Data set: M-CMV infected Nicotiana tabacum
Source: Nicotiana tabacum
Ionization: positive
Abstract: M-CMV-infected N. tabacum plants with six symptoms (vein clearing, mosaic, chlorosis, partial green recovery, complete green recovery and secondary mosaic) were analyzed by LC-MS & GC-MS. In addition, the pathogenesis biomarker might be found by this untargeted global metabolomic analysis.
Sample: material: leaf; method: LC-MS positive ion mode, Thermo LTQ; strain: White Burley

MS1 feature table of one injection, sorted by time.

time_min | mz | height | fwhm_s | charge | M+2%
1.16 | 219.2 | 9.3e3 | 3 | - | -
1.16 | 282.1 | 8.7e3 | 3 | - | -
1.16 | 362.9 | 3.9e4 | 2 | - | -
1.16 | 589.2 | 3.8e4 | 2 | - | -
1.16 | 195.2 | 2.5e4 | 5 | - | -
1.16 | 132.2 | 2.3e4 | 3 | - | -
1.16 | 321.8 | 1.2e4 | 3 | - | -
1.17 | 422.7 | 9.5e3 | 2 | - | -
1.18 | 441.0 | 3.4e4 | 2 | 1 | 18
1.18 | 440.2 | 1.7e4 | 2 | - | -
1.21 | 188.0 | 1.0e4 | 2 | - | -
1.23 | 354.8 | 1.2e4 | 2 | - | -
1.23 | 246.5 | 1.2e4 | 3 | - | -
1.23 | 282.2 | 8.5e3 | 2 | - | -
1.24 | 313.8 | 1.7e4 | 4 | - | -
1.24 | 158.3 | 1.6e4 | 4 | - | -
1.25 | 229.3 | 1.2e4 | 6 | - | -
1.25 | 401.8 | 1.1e4 | 5 | - | -
1.25 | 137.1 | 1.1e4 | 7 | - | -
1.25 | 309.4 | 1.1e4 | 4 | - | -
1.25 | 247.1 | 9.9e3 | 5 | - | -
1.25 | 315.4 | 9.6e3 | 3 | - | -
1.26 | 144.1 | 3.9e4 | 2 | - | -
1.26 | 170.1 | 2.9e4 | 5 | - | -
1.26 | 138.1 | 2.1e4 | 2 | - | -
1.26 | 190.2 | 1.4e4 | 4 | - | -
1.26 | 515.5 | 4.5e4 | 2 | 1 | -
1.26 | 172.1 | 4.2e4 | 3 | - | -
1.26 | 110.9 | 2.0e4 | 7 | - | -
1.26 | 352.2 | 1.7e4 | 2 | - | -
1.26 | 224.2 | 1.6e4 | 7 | - | -
1.26 | 258.2 | 8.9e3 | 5 | - | -
1.27 | 292.2 | 4.9e4 | 2 | 1 | 20
1.27 | 193.0 | 4.8e4 | 5 | - | -
1.27 | 352.5 | 1.2e4 | 4 | - | -
1.27 | 92.0 | 9.0e3 | 3 | - | -
1.28 | 522.3 | 1.2e4 | 2 | 1 | -
1.28 | 225.1 | 1.1e4 | 3 | - | -
1.28 | 215.1 | 3.4e4 | 6 | - | -
1.28 | 227.1 | 1.6e4 | 4 | - | -
1.28 | 192.3 | 1.0e4 | 5 | - | -
1.28 | 214.2 | 9.4e3 | 6 | - | -
1.29 | 441.1 | 2.1e4 | 5 | - | -
1.29 | 344.2 | 1.7e4 | 2 | - | -
1.29 | 80.2 | 1.2e4 | 8 | - | -
1.30 | 482.2 | 4.5e4 | 3 | 1 | -
1.30 | 245.2 | 1.5e4 | 2 | - | -
1.30 | 338.2 | 9.0e3 | 2 | - | -
1.31 | 234.0 | 4.4e4 | 2 | - | -
1.31 | 338.9 | 2.7e4 | 2 | - | -
1.31 | 235.1 | 1.2e4 | 5 | - | -
1.31 | 296.1 | 1.2e4 | 2 | - | -
1.31 | 320.1 | 8.8e3 | 3 | - | -
1.32 | 233.6 | 4.9e4 | 2 | - | -
1.32 | 206.1 | 3.8e4 | 2 | - | -
1.32 | 320.5 | 2.7e4 | 2 | - | -
1.32 | 267.1 | 2.0e4 | 2 | 1 | -
1.32 | 366.2 | 1.7e4 | 2 | - | -
1.32 | 120.1 | 9.9e3 | 13 | - | -
1.32 | 107.0 | 3.1e4 | 3 | - | -
1.32 | 290.2 | 1.4e4 | 3 | - | -
1.33 | 147.0 | 4.6e4 | 2 | - | -
1.33 | 148.1 | 1.9e4 | 7 | - | -
1.33 | 221.2 | 1.7e4 | 2 | - | -
1.34 | 340.9 | 3.9e4 | 2 | - | -
1.34 | 346.3 | 1.9e4 | 2 | 1 | -
1.34 | 131.1 | 1.7e4 | 10 | - | -
1.34 | 413.4 | 1.1e4 | 2 | 1 | -
1.34 | 241.2 | 2.5e4 | 11 | - | -
1.34 | 274.2 | 1.9e4 | 3 | 1 | -
1.34 | 325.1 | 1.7e4 | 2 | - | -
1.35 | 249.2 | 1.8e4 | 2 | - | -
1.35 | 509.2 | 1.6e4 | 2 | - | -
1.35 | 312.3 | 1.3e4 | 2 | - | -
1.36 | 416.0 | 3.4e4 | 2 | 1 | -
1.36 | 121.1 | 2.5e4 | 11 | - | -
1.36 | 270.2 | 1.9e4 | 2 | - | -
1.36 | 378.1 | 1.8e4 | 2 | 1 | 19
1.36 | 259.1 | 1.6e4 | 4 | - | -
1.36 | 470.3 | 1.5e4 | 2 | 1 | 15
1.36 | 477.2 | 1.1e4 | 2 | - | -
1.36 | 244.2 | 1.0e4 | 2 | - | -
1.36 | 322.3 | 9.0e3 | 2 | - | -
1.36 | 208.2 | 2.7e4 | 2 | - | -
1.36 | 794.2 | 2.6e4 | 1 | 1 | -
1.36 | 318.0 | 2.0e4 | 2 | - | -
1.36 | 464.1 | 1.5e4 | 2 | 1 | 22
1.36 | 317.0 | 1.3e4 | 2 | - | -
1.37 | 375.1 | 2.3e4 | 2 | - | -
1.37 | 366.3 | 1.9e4 | 2 | - | -
1.37 | 209.3 | 1.5e4 | 5 | - | -
1.37 | 357.4 | 1.0e4 | 2 | - | -
1.37 | 389.4 | 1.0e4 | 3 | - | -
1.37 | 374.2 | 1.0e4 | 3 | - | -
1.38 | 429.9 | 3.1e4 | 2 | 1 | -
1.38 | 190.1 | 5.4e4 | 2 | - | -
1.38 | 142.2 | 3.5e4 | 2 | - | -
1.38 | 489.9 | 2.8e4 | 2 | 1 | -
1.38 | 306.2 | 1.3e4 | 2 | - | -
1.38 | 192.0 | 8.5e3 | 3 | - | -
